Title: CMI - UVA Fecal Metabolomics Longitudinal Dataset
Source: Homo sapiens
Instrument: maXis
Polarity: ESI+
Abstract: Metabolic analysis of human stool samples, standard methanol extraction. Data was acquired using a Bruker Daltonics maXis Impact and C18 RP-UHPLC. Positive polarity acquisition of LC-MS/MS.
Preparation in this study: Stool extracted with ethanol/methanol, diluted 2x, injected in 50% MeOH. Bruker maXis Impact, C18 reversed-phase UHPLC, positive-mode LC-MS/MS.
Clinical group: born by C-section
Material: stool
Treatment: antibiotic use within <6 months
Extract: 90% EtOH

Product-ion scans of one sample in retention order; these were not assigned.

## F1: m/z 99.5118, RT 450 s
[
78.9987 [0.14]
83.9375 [0.05]
83.9987 [0.06]
84.9928 [0.03]
88.0047 [0.38]
88.9998 [0.34]
89.9115 [0.03]
93.9985 [0.08]
97.0088 [1.00]
98.0046 [0.20]
]

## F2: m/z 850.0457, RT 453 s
[
143.1087 [0.06]
145.9818 [0.07]
174.1328 [0.06]
175.9897 [0.10]
183.1067 [0.06]
195.8015 [0.06]
238.9539 [0.06]
245.9393 [0.13]
248.9168 [0.07]
299.9278 [0.08]
337.1023 [0.08]
354.1986 [0.06]
360.9677 [0.06]
523.9504 [0.06]
535.3136 [0.07]
543.9118 [0.06]
549.3860 [0.07]
675.9867 [0.09]
808.0060 [1.00]
808.4777 [0.06]
808.9934 [0.27]
850.0497 [0.10]
]

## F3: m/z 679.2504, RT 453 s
[
123.0841 [0.08]
133.8627 [0.09]
162.1305 [0.06]
165.0954 [0.06]
205.0771 [0.06]
207.0165 [0.06]
217.1159 [0.07]
243.2102 [0.06]
248.8455 [0.07]
253.0526 [0.08]
261.1598 [0.08]
275.9120 [0.06]
281.1166 [0.06]
337.1081 [0.46]
338.0953 [0.07]
349.2621 [0.07]
365.1382 [1.00]
366.1388 [0.31]
379.2761 [0.07]
414.0717 [0.07]
607.5891 [0.07]
655.4045 [0.06]
]

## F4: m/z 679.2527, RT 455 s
[
81.0652 [0.07]
86.0731 [0.09]
90.0563 [0.06]
129.9750 [0.07]
163.1481 [0.06]
166.9881 [0.06]
167.1118 [0.07]
196.0075 [0.08]
213.0166 [0.06]
233.0760 [0.07]
249.0958 [0.06]
253.1713 [0.09]
264.2806 [0.06]
265.0116 [0.08]
337.0607 [0.11]
337.1081 [0.39]
340.8361 [0.07]
365.1367 [1.00]
366.1388 [0.31]
446.3118 [0.07]
505.7213 [0.06]
677.4637 [0.10]
]

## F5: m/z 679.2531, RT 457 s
[
102.9490 [0.04]
117.0928 [0.06]
152.1148 [0.04]
155.1069 [0.04]
177.0847 [0.05]
193.7994 [0.04]
204.0889 [0.05]
227.1496 [0.05]
235.1272 [0.05]
255.2279 [0.05]
257.2135 [0.06]
266.1970 [0.04]
314.9019 [0.05]
337.1064 [0.55]
338.1092 [0.04]
365.1383 [1.00]
366.1385 [0.15]
377.3402 [0.04]
563.3711 [0.05]
675.4575 [0.05]
676.4764 [0.07]
677.4594 [0.07]
]

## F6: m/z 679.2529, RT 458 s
[
131.0354 [0.04]
179.0666 [0.04]
191.1003 [0.04]
266.2564 [0.04]
273.1046 [0.04]
282.2791 [0.06]
337.1034 [0.38]
338.1094 [0.09]
345.1819 [0.05]
365.1365 [1.00]
366.1429 [0.15]
380.2451 [0.05]
496.3339 [0.04]
533.8649 [0.04]
561.3482 [0.05]
573.4169 [0.04]
597.9402 [0.04]
664.6140 [0.05]
665.6395 [0.04]
675.4485 [0.06]
676.4564 [0.04]
677.4520 [0.09]
]

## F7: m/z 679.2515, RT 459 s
[
81.0343 [0.04]
107.0783 [0.05]
115.0864 [0.04]
117.0899 [0.04]
141.0910 [0.05]
145.0916 [0.04]
164.1137 [0.04]
186.1229 [0.05]
302.2442 [0.05]
337.1043 [0.53]
338.1206 [0.08]
365.1374 [1.00]
366.1423 [0.21]
409.3539 [0.06]
435.8277 [0.05]
469.3620 [0.05]
568.2551 [0.04]
664.6282 [0.08]
675.4824 [0.06]
675.5480 [0.05]
676.4700 [0.08]
677.4814 [0.12]
]

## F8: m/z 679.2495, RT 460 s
[
95.0875 [0.05]
191.9872 [0.04]
203.1912 [0.06]
212.0329 [0.04]
229.0430 [0.04]
264.2838 [0.04]
268.8847 [0.04]
331.8375 [0.04]
337.1048 [0.35]
337.1677 [0.05]
339.2004 [0.04]
365.1345 [1.00]
366.1425 [0.18]
399.1678 [0.04]
409.2283 [0.04]
417.3326 [0.04]
463.2973 [0.06]
583.2215 [0.04]
664.5571 [0.04]
665.6344 [0.05]
677.4597 [0.05]
677.5543 [0.04]
]

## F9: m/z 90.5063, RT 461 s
[
84.9474 [0.09]
88.0046 [1.00]
89.0033 [0.15]
]

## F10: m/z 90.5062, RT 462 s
[
83.9956 [0.08]
84.9451 [0.04]
88.0036 [1.00]
89.0000 [0.16]
]

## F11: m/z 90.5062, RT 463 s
[
79.9947 [0.20]
88.0052 [1.00]
89.0008 [0.24]
]

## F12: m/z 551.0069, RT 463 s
[
80.0239 [0.15]
95.0089 [0.33]
115.9643 [1.00]
119.9559 [0.15]
120.9577 [0.13]
129.0137 [0.17]
160.9883 [0.15]
181.0787 [0.14]
197.0747 [0.18]
205.0081 [0.14]
227.9225 [0.14]
228.9853 [0.16]
238.1475 [0.19]
311.8991 [0.13]
424.9953 [0.14]
431.4980 [0.16]
436.4825 [0.15]
441.9711 [0.15]
509.9948 [0.16]
536.9952 [0.18]
537.9867 [0.14]
538.9942 [0.15]
]

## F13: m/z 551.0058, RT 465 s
[
85.0262 [0.19]
95.0099 [0.60]
95.0875 [0.20]
111.0798 [0.17]
115.9615 [0.26]
117.9609 [1.00]
118.9579 [0.18]
130.1548 [0.19]
161.1303 [0.19]
167.9414 [0.19]
179.1064 [0.20]
183.9446 [0.19]
207.9226 [0.17]
284.1862 [0.20]
337.1012 [0.20]
340.1213 [0.17]
385.4737 [0.21]
441.4663 [0.17]
509.9961 [0.17]
527.9833 [0.31]
529.9865 [0.18]
536.9935 [0.77]
]

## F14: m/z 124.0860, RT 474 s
[
83.0584 [0.08]
84.0435 [0.06]
98.9604 [0.12]
105.9532 [0.07]
107.0577 [0.08]
108.0532 [0.07]
115.9362 [0.09]
115.9619 [0.09]
116.9694 [0.05]
124.0860 [1.00]
]

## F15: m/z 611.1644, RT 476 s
[
149.0438 [0.30]
167.0558 [0.13]
207.0303 [0.51]
223.0670 [0.28]
225.0424 [0.49]
226.0480 [0.11]
266.9965 [0.26]
268.9803 [0.37]
270.9722 [0.12]
281.0609 [0.12]
285.0093 [0.34]
286.0020 [0.12]
299.0636 [0.57]
355.0722 [1.00]
356.0721 [0.33]
357.0653 [0.21]
371.0995 [0.60]
372.1059 [0.32]
373.0934 [0.11]
429.0887 [0.12]
430.0900 [0.11]
609.3561 [0.62]
]

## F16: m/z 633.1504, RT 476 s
[
83.0810 [0.03]
121.0972 [0.04]
138.0590 [0.03]
151.1193 [0.03]
207.0320 [0.03]
223.0636 [0.07]
225.0415 [0.05]
227.0374 [0.03]
268.9951 [0.04]
283.2554 [0.05]
285.0111 [0.03]
286.0100 [0.04]
293.1725 [0.05]
300.0674 [0.04]
301.0609 [0.04]
356.0743 [0.08]
357.0712 [0.08]
357.2914 [0.03]
373.0968 [0.12]
431.0820 [0.09]
631.4802 [0.05]
633.1492 [1.00]
]

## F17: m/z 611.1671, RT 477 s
[
140.0499 [0.14]
167.0538 [0.14]
207.0325 [0.29]
223.0637 [0.95]
225.0414 [0.73]
254.2099 [0.14]
267.0047 [0.33]
267.9994 [0.20]
268.9762 [0.40]
281.0523 [0.29]
283.0330 [0.22]
285.0074 [0.43]
295.1529 [0.17]
299.0560 [0.27]
355.0691 [1.00]
356.0672 [0.22]
357.0677 [0.42]
358.0829 [0.19]
371.1024 [0.71]
430.0878 [0.14]
446.1217 [0.14]
609.3610 [0.86]
]

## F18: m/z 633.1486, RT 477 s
[
83.0827 [0.06]
139.0805 [0.05]
174.0686 [0.05]
178.9959 [0.05]
217.9849 [0.06]
224.9358 [0.04]
225.0458 [0.06]
226.0350 [0.06]
227.0435 [0.07]
274.1735 [0.06]
285.0346 [0.04]
297.0800 [0.06]
301.0614 [0.06]
341.2796 [0.05]
357.2759 [0.06]
357.3013 [0.06]
598.5466 [0.05]
630.5610 [0.05]
631.3326 [0.08]
631.4664 [0.08]
631.5193 [0.06]
633.1509 [1.00]
]

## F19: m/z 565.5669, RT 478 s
[
81.0681 [0.08]
171.1251 [0.05]
251.9126 [0.05]
258.9414 [0.05]
262.2577 [0.09]
281.2996 [0.06]
282.2778 [1.00]
283.2851 [0.15]
284.3013 [0.06]
287.1223 [0.07]
291.0223 [0.06]
299.3096 [0.40]
309.3314 [0.30]
310.3112 [0.72]
311.3061 [0.22]
327.3369 [0.30]
344.7907 [0.06]
386.9418 [0.06]
522.2603 [0.05]
548.5552 [0.06]
563.4177 [0.13]
565.5692 [0.57]
]

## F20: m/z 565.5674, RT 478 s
[
91.0557 [0.09]
123.0358 [0.06]
148.0053 [0.07]
158.0690 [0.06]
196.1107 [0.07]
251.8604 [0.07]
262.0055 [0.09]
262.2538 [0.11]
281.2974 [0.15]
282.2791 [0.92]
283.2868 [0.14]
299.3058 [0.38]
309.3306 [0.24]
310.3123 [1.00]
311.3124 [0.23]
327.3365 [0.15]
328.3480 [0.14]
413.3946 [0.08]
549.5399 [0.08]
563.2430 [0.08]
563.3394 [0.08]
565.5731 [0.54]
]

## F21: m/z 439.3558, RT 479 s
[
85.1003 [0.10]
97.0962 [0.09]
107.0859 [0.13]
119.0868 [0.10]
123.0462 [0.08]
135.0809 [0.14]
137.1274 [0.07]
145.0485 [0.12]
149.0902 [0.08]
163.1078 [0.09]
191.1147 [0.07]
217.1237 [0.10]
219.1398 [0.07]
219.1744 [0.13]
223.1314 [0.10]
284.2402 [0.08]
309.1591 [0.07]
311.1495 [0.08]
353.1570 [0.09]
369.1867 [0.07]
402.7853 [0.09]
439.3611 [1.00]
]

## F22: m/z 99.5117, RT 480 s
[
78.9982 [0.18]
88.0029 [0.67]
88.0808 [0.04]
89.0006 [0.31]
96.9939 [0.18]
97.0091 [1.00]
97.9998 [0.30]
]

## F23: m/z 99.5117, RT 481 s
[
88.0019 [0.30]
89.0039 [0.12]
92.9991 [0.09]
94.9423 [0.06]
97.0093 [1.00]
98.0056 [0.37]
]

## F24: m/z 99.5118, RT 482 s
[
83.9974 [0.13]
84.9450 [0.06]
88.0057 [0.45]
88.9956 [0.06]
97.0093 [1.00]
97.9913 [0.09]
98.0055 [0.07]
]

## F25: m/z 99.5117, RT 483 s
[
78.9999 [0.20]
88.0042 [1.00]
89.0032 [0.12]
90.0012 [0.05]
92.9497 [0.04]
97.0085 [0.98]
97.9538 [0.05]
98.0083 [0.06]
]

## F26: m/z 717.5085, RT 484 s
[
81.0306 [0.75]
99.0803 [0.54]
115.0743 [0.23]
117.0897 [1.00]
157.1029 [0.22]
157.1257 [0.38]
159.1406 [0.27]
175.1312 [0.66]
186.1227 [0.81]
195.1458 [0.27]
206.1364 [0.23]
233.1690 [0.32]
331.2062 [0.23]
389.2551 [0.28]
447.2967 [0.54]
448.3056 [0.23]
505.3340 [0.25]
563.3732 [0.62]
621.4216 [0.36]
679.4554 [0.28]
680.4551 [0.25]
717.5038 [0.23]
]

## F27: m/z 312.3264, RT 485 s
[
77.0362 [0.05]
88.0749 [0.06]
95.0580 [0.05]
97.0616 [0.07]
99.0667 [0.06]
105.0316 [0.08]
106.0408 [0.09]
110.9717 [0.06]
116.9740 [0.10]
127.0746 [0.06]
139.1538 [0.07]
148.9743 [0.07]
149.0585 [0.67]
169.1198 [0.06]
175.1451 [0.05]
185.9823 [0.07]
214.1640 [0.05]
245.1028 [0.06]
275.2713 [0.05]
291.1208 [0.06]
310.3021 [0.05]
312.3275 [1.00]
]

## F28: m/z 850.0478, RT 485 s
[
84.0813 [0.04]
92.0324 [0.04]
126.0670 [0.04]
131.9616 [0.04]
152.9995 [0.04]
175.9887 [0.07]
183.9690 [0.05]
210.9161 [0.06]
227.9241 [0.06]
246.9218 [0.06]
295.8701 [0.05]
299.9338 [0.06]
337.1039 [0.09]
359.9431 [0.05]
563.9575 [0.05]
643.0709 [0.04]
675.9864 [0.15]
682.6484 [0.04]
684.6426 [0.05]
807.9982 [1.00]
809.0049 [0.20]
810.0021 [0.06]
]

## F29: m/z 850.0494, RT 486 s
[
158.9886 [0.06]
175.9940 [0.06]
211.9539 [0.05]
227.9259 [0.09]
228.9108 [0.13]
243.9446 [0.06]
245.9350 [0.10]
246.9173 [0.11]
248.9113 [0.05]
319.9323 [0.12]
320.9163 [0.07]
338.1058 [0.08]
533.0862 [0.06]
563.9717 [0.12]
572.4704 [0.07]
583.9628 [0.07]
665.6147 [0.06]
666.6452 [0.06]
675.9960 [0.14]
684.6415 [0.07]
808.0041 [1.00]
808.9949 [0.16]
]

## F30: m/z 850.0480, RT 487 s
[
175.9909 [0.05]
208.9352 [0.05]
212.9170 [0.05]
225.9294 [0.07]
228.9065 [0.07]
236.9547 [0.06]
245.9354 [0.16]
246.9187 [0.06]
247.9366 [0.09]
248.9172 [0.07]
279.2384 [0.05]
299.9179 [0.06]
337.1082 [0.10]
359.9386 [0.06]
538.9542 [0.05]
563.9709 [0.12]
666.6489 [0.06]
675.9904 [0.07]
808.0013 [1.00]
809.0087 [0.18]
810.0272 [0.08]
850.0395 [0.09]
]

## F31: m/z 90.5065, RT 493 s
[
88.0040 [1.00]
]

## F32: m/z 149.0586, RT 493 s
[
98.9648 [0.06]
105.0324 [0.25]
109.0747 [0.12]
116.9577 [0.05]
116.9733 [0.10]
117.9422 [0.16]
118.9695 [0.30]
123.0753 [0.11]
132.0850 [0.12]
149.0587 [1.00]
]

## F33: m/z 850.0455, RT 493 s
[
117.0924 [0.06]
137.1325 [0.04]
151.0760 [0.04]
185.9481 [0.04]
212.9139 [0.06]
228.9079 [0.05]
237.9706 [0.04]
246.9226 [0.04]
248.9136 [0.12]
250.9149 [0.07]
337.0997 [0.08]
357.9645 [0.04]
406.2816 [0.04]
507.3692 [0.04]
533.4579 [0.05]
545.7644 [0.04]
564.9756 [0.04]
635.9548 [0.04]
675.9822 [0.06]
808.0007 [1.00]
808.9979 [0.26]
810.0311 [0.04]
]

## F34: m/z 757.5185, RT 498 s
[
87.0420 [0.03]
119.0839 [0.02]
123.0415 [0.04]
157.1042 [0.04]
184.0731 [0.07]
239.0516 [0.03]
291.9008 [0.03]
333.1966 [0.02]
347.3082 [0.03]
385.9518 [0.03]
396.3864 [0.03]
412.3617 [0.03]
417.0868 [0.03]
503.3216 [0.02]
574.4012 [0.02]
679.4478 [0.03]
693.5568 [0.02]
744.5509 [0.03]
753.5963 [0.04]
754.7417 [0.02]
755.5904 [0.03]
757.5184 [1.00]
]

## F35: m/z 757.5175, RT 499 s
[
86.0916 [0.02]
99.0793 [0.03]
117.0864 [0.05]
157.1199 [0.02]
166.1135 [0.03]
167.0735 [0.02]
175.1335 [0.03]
184.0764 [0.07]
186.1216 [0.02]
203.8957 [0.03]
206.1406 [0.03]
223.1395 [0.03]
325.1534 [0.03]
329.1940 [0.03]
337.2175 [0.03]
378.8633 [0.03]
503.3094 [0.04]
613.6472 [0.02]
710.1303 [0.03]
737.5099 [0.02]
755.6102 [0.02]
757.5190 [1.00]
]

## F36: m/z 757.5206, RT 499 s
[
107.0138 [0.05]
154.0930 [0.04]
157.1006 [0.04]
159.1452 [0.04]
175.1274 [0.09]
196.1247 [0.04]
213.9130 [0.04]
233.1794 [0.03]
291.2165 [0.03]
297.1436 [0.04]
337.1091 [0.03]
357.6595 [0.04]
366.2276 [0.03]
481.2725 [0.04]
496.3312 [0.04]
505.3398 [0.04]
544.8192 [0.04]
619.4029 [0.04]
637.2335 [0.04]
688.7236 [0.04]
755.6129 [0.06]
757.5154 [1.00]
]

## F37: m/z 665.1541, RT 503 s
[
81.0306 [0.05]
87.0422 [0.11]
99.0788 [0.30]
100.0820 [0.05]
108.0860 [0.29]
115.0731 [0.29]
117.0905 [1.00]
167.0596 [0.07]
175.1346 [0.28]
233.1768 [0.17]
243.2170 [0.05]
244.1682 [0.06]
254.2523 [0.06]
264.2650 [0.06]
269.1442 [0.07]
337.1068 [0.05]
360.0341 [0.06]
490.8532 [0.06]
590.1439 [0.06]
646.6243 [0.07]
662.4413 [0.07]
663.5670 [0.14]
]

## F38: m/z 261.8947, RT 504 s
[
79.0518 [0.68]
93.9725 [0.59]
110.9755 [0.77]
113.0576 [0.73]
113.9621 [0.62]
115.9622 [0.91]
147.1177 [0.71]
202.8820 [0.80]
212.8787 [0.43]
214.8859 [0.59]
215.0212 [0.48]
215.8988 [1.00]
220.8664 [0.75]
222.1846 [0.45]
226.8789 [0.61]
233.8888 [0.52]
235.1248 [0.68]
243.0529 [0.43]
243.8886 [0.84]
246.8957 [0.57]
253.9065 [0.54]
256.8947 [0.64]
]

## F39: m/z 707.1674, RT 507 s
[
100.1147 [0.06]
117.0752 [0.06]
125.0003 [0.07]
171.1179 [0.07]
184.0722 [0.73]
209.0296 [0.08]
221.1662 [0.06]
223.0643 [0.09]
225.0416 [0.07]
298.0832 [0.07]
300.0675 [0.07]
337.1007 [0.06]
352.2755 [0.06]
356.0822 [0.09]
365.1359 [0.21]
366.1397 [0.08]
374.0945 [0.11]
431.0967 [0.07]
703.5302 [0.09]
705.5038 [0.10]
705.5701 [0.10]
707.1702 [1.00]
]

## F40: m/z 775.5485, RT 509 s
[
81.0304 [0.57]
87.0437 [0.27]
99.0802 [0.70]
117.0904 [1.00]
157.1038 [0.70]
175.1321 [0.84]
177.1174 [0.33]
186.1237 [0.98]
206.1379 [0.32]
215.1438 [0.55]
244.1663 [0.23]
273.1908 [0.28]
313.1967 [0.26]
389.2491 [0.60]
447.2954 [0.72]
505.3344 [0.88]
506.3368 [0.27]
563.3758 [0.47]
621.4160 [0.43]
693.9914 [0.70]
737.4978 [0.31]
738.4883 [0.23]
]

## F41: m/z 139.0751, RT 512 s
[
81.0722 [0.08]
96.0804 [0.08]
97.0105 [0.06]
98.0620 [0.07]
116.9710 [0.52]
117.9552 [0.06]
122.0712 [0.11]
123.0779 [0.03]
126.9669 [0.05]
139.0767 [1.00]
]

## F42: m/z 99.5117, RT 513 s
[
78.9895 [0.06]
83.9956 [0.08]
84.9952 [0.06]
88.0031 [0.57]
88.0392 [0.07]
89.0020 [0.13]
93.0034 [0.07]
93.9989 [0.08]
97.0090 [1.00]
98.0076 [0.16]
]

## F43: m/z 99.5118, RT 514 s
[
78.9971 [0.20]
84.9967 [0.05]
88.0035 [0.48]
88.9996 [0.13]
93.0023 [0.16]
97.0100 [1.00]
98.0062 [0.15]
]

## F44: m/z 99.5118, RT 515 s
[
79.0004 [0.04]
79.9941 [0.03]
83.9970 [0.16]
84.9942 [0.07]
88.0032 [0.65]
89.0008 [0.13]
92.9541 [0.04]
97.0090 [1.00]
97.1020 [0.04]
98.0058 [0.38]
]

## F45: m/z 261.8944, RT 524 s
[
78.9291 [0.49]
115.9615 [0.77]
118.9702 [0.51]
119.0907 [0.54]
126.9707 [0.59]
158.9972 [0.52]
162.0759 [0.44]
163.0325 [0.61]
163.1149 [0.66]
175.8658 [0.72]
192.8863 [0.74]
193.8327 [0.52]
203.0489 [0.52]
210.8869 [0.84]
215.8993 [1.00]
216.8999 [0.84]
219.1759 [0.44]
220.8664 [0.56]
228.9043 [0.75]
233.9009 [0.72]
240.8701 [0.43]
260.2015 [0.80]
]

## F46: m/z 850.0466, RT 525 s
[
117.0858 [0.06]
175.9885 [0.04]
227.9246 [0.08]
228.9096 [0.04]
244.9275 [0.04]
245.9373 [0.08]
262.2607 [0.10]
268.9184 [0.04]
299.9261 [0.06]
319.9390 [0.10]
655.9852 [0.10]
665.6186 [0.13]
666.6329 [0.05]
675.9838 [0.07]
683.6340 [0.12]
684.6348 [0.11]
808.0008 [1.00]
808.9935 [0.15]
809.0353 [0.09]
810.0145 [0.05]
810.9982 [0.05]
850.0436 [0.13]
]

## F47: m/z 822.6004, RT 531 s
[
87.0451 [0.26]
99.0803 [0.44]
101.0935 [0.16]
108.0859 [0.45]
115.0749 [0.30]
117.0897 [1.00]
135.1067 [0.06]
137.1044 [0.44]
157.1192 [0.25]
166.1277 [0.17]
175.1327 [0.77]
204.1537 [0.15]
233.1752 [0.46]
262.1869 [0.13]
264.2680 [0.30]
291.2183 [0.11]
309.2306 [0.13]
425.3074 [0.07]
483.3553 [0.10]
764.2014 [0.06]
764.5215 [0.16]
819.6133 [0.09]
]

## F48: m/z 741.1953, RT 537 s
[
87.0420 [0.16]
108.0840 [0.33]
117.0905 [0.66]
149.0459 [0.28]
167.0555 [0.33]
175.1353 [0.22]
225.0408 [0.18]
239.0974 [0.15]
267.0005 [0.13]
281.0529 [0.21]
299.0627 [1.00]
301.0609 [0.11]
326.9677 [0.13]
341.0200 [0.11]
344.9756 [0.12]
359.0297 [0.37]
360.0269 [0.14]
361.0285 [0.15]
415.0362 [0.24]
503.1093 [0.15]
737.5876 [0.11]
738.5941 [0.21]
]

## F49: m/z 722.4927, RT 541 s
[
108.0861 [0.07]
111.0812 [0.07]
130.0576 [0.10]
234.0397 [0.09]
244.1600 [0.08]
251.0452 [0.30]
327.0799 [0.44]
328.0819 [0.15]
380.2099 [0.06]
383.1414 [0.30]
439.2054 [0.71]
440.2082 [0.17]
495.2642 [1.00]
496.2674 [0.22]
551.3331 [0.23]
607.3890 [0.26]
663.4568 [0.66]
664.4592 [0.18]
665.4571 [0.17]
685.4384 [0.16]
719.5629 [0.07]
720.5630 [0.08]
]

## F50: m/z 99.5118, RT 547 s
[
78.9970 [0.12]
83.9982 [0.10]
88.0031 [0.46]
89.0033 [0.21]
92.9491 [0.06]
97.0080 [1.00]
98.0046 [0.22]
]

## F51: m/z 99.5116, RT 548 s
[
84.9427 [0.16]
88.0033 [1.00]
88.1138 [0.06]
88.9992 [0.49]
94.9520 [0.10]
96.9863 [0.14]
97.0111 [0.67]
97.1260 [0.08]
98.0069 [0.28]
]

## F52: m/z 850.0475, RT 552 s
[
87.0437 [0.08]
99.0786 [0.10]
101.0959 [0.06]
108.0852 [0.12]
115.0733 [0.18]
117.0908 [0.25]
137.1057 [0.10]
166.1278 [0.14]
175.1324 [0.11]
195.1522 [0.06]
204.1529 [0.07]
227.9284 [0.05]
228.9099 [0.07]
233.1749 [0.13]
245.9370 [0.08]
262.1997 [0.05]
543.9595 [0.07]
563.9684 [0.05]
675.9823 [0.07]
808.0017 [1.00]
809.0048 [0.15]
846.6199 [0.05]
]

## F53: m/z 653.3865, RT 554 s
[
93.0703 [0.06]
97.0638 [0.05]
133.0993 [0.06]
139.1530 [0.05]
145.0576 [0.07]
243.0816 [0.05]
245.2345 [0.05]
247.2448 [0.05]
263.2448 [0.05]
264.2666 [0.14]
265.2566 [0.05]
298.2766 [0.06]
308.2572 [0.12]
311.3006 [0.10]
337.0236 [0.05]
337.1037 [1.00]
338.1110 [0.16]
395.2975 [0.06]
616.6139 [0.08]
636.6010 [0.06]
651.5561 [0.09]
653.3874 [0.85]
]

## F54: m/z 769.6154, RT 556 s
[
109.0678 [0.03]
117.0889 [0.04]
126.0974 [0.02]
147.1170 [0.02]
173.1173 [0.02]
180.0743 [0.03]
206.1395 [0.02]
207.1309 [0.02]
214.0381 [0.02]
214.1399 [0.02]
248.9855 [0.02]
283.2622 [0.05]
296.0881 [0.03]
309.2793 [0.03]
367.2030 [0.03]
506.3322 [0.03]
621.4031 [0.02]
722.4848 [0.02]
765.5981 [0.02]
767.5337 [0.02]
767.5928 [0.03]
769.6157 [1.00]
]

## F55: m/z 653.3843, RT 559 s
[
107.0830 [0.07]
117.0940 [0.08]
137.1001 [0.04]
219.1407 [0.05]
227.1018 [0.05]
252.2721 [0.05]
262.2548 [0.13]
263.2340 [0.04]
264.2665 [0.10]
268.2606 [0.04]
309.2794 [0.05]
311.2929 [0.11]
337.1056 [0.72]
338.1077 [0.17]
636.5907 [0.18]
637.6044 [0.04]
637.6600 [0.04]
638.6110 [0.05]
649.5255 [0.08]
650.5347 [0.05]
651.4133 [0.04]
653.3839 [1.00]
]

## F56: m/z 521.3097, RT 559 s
[
111.0411 [0.04]
111.1111 [0.04]
123.0159 [0.04]
137.0534 [0.04]
137.0977 [0.06]
151.0764 [0.04]
167.0515 [0.04]
183.1051 [0.04]
187.1420 [0.04]
206.0077 [0.05]
207.0330 [0.04]
214.0858 [0.04]
221.1963 [0.04]
225.0439 [0.07]
247.0774 [0.04]
277.0982 [0.04]
282.0529 [0.04]
299.0613 [0.12]
300.0592 [0.04]
449.2206 [0.04]
476.3982 [0.04]
521.3069 [1.00]
]

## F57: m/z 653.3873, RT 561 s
[
87.0419 [0.05]
95.0840 [0.05]
107.0839 [0.07]
115.0771 [0.03]
123.0440 [0.05]
135.1153 [0.03]
237.1063 [0.06]
247.2399 [0.07]
262.2545 [0.09]
264.2614 [0.05]
265.2552 [0.04]
300.2563 [0.04]
311.2941 [0.11]
337.1041 [0.79]
338.1113 [0.18]
339.1498 [0.04]
423.0144 [0.04]
636.5714 [0.05]
636.6101 [0.06]
650.5431 [0.09]
651.5545 [0.07]
653.3877 [1.00]
]

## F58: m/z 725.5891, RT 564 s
[
95.0891 [0.02]
99.0781 [0.02]
117.0906 [0.03]
204.0920 [0.02]
232.1187 [0.02]
264.2709 [0.03]
276.9015 [0.02]
282.1724 [0.02]
327.0765 [0.02]
328.0856 [0.02]
383.1393 [0.02]
397.3759 [0.04]
411.3598 [0.04]
439.2079 [0.03]
495.2687 [0.03]
552.3436 [0.02]
581.1400 [0.02]
607.3953 [0.02]
641.4179 [0.02]
663.4514 [0.06]
723.6288 [0.02]
725.5887 [1.00]
]

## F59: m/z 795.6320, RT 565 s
[
81.0298 [0.04]
99.0787 [0.06]
186.1236 [0.04]
201.0151 [0.04]
235.1628 [0.04]
244.1644 [0.04]
283.2617 [0.07]
302.2085 [0.05]
313.2050 [0.05]
314.2895 [0.04]
380.2463 [0.09]
409.2768 [0.07]
409.7636 [0.08]
467.8008 [0.07]
485.2798 [0.05]
554.3686 [0.05]
583.9006 [0.06]
612.4107 [0.05]
641.4399 [0.05]
792.6065 [0.06]
792.6833 [0.04]
795.6320 [1.00]
]

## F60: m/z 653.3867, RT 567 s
[
87.0444 [0.02]
101.0607 [0.02]
108.0699 [0.02]
111.1172 [0.04]
170.1303 [0.03]
181.0833 [0.02]
236.1219 [0.03]
243.0799 [0.03]
282.2546 [0.04]
282.2811 [0.03]
319.1852 [0.02]
337.1040 [0.48]
338.1092 [0.08]
338.1589 [0.03]
351.8109 [0.02]
382.9131 [0.02]
435.2129 [0.03]
636.6057 [0.03]
649.5422 [0.04]
650.5425 [0.06]
651.5626 [0.05]
653.3912 [1.00]
]

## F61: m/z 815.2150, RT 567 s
[
149.0435 [0.39]
167.0541 [0.14]
221.0878 [0.15]
225.0416 [0.31]
239.0948 [0.68]
240.0988 [0.13]
264.2688 [0.43]
281.0532 [0.19]
285.0087 [0.37]
299.0591 [0.68]
326.9660 [0.16]
327.9608 [0.12]
355.0687 [0.95]
357.0660 [0.15]
359.0258 [0.35]
360.0262 [0.12]
415.0490 [0.16]
503.0969 [0.12]
632.6368 [0.22]
764.5086 [0.19]
794.7005 [0.16]
813.6428 [1.00]
]

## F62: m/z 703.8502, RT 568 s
[
79.0615 [0.10]
81.0709 [0.15]
87.0428 [0.28]
97.0614 [0.18]
99.0797 [0.29]
101.0565 [0.08]
108.0850 [0.42]
109.0866 [0.08]
115.0747 [0.29]
117.0897 [0.89]
137.1057 [0.17]
157.1241 [0.16]
175.1340 [0.32]
193.0180 [0.08]
233.1741 [0.16]
283.2623 [1.00]
284.2639 [0.13]
292.2185 [0.11]
365.1343 [0.15]
389.2532 [0.09]
425.3054 [0.10]
701.5690 [0.08]
]

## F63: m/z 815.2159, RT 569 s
[
149.0442 [0.22]
167.0542 [0.13]
207.0342 [0.11]
221.0844 [0.11]
225.0446 [0.22]
239.0919 [0.31]
264.2674 [0.34]
265.2776 [0.16]
267.0003 [0.27]
281.0517 [0.15]
285.0112 [0.14]
299.0623 [0.73]
300.0662 [0.11]
301.0608 [0.11]
309.2780 [0.18]
355.0699 [1.00]
356.0654 [0.17]
357.0684 [0.11]
418.9945 [0.12]
632.6393 [0.17]
794.6919 [0.17]
813.6415 [0.76]
]
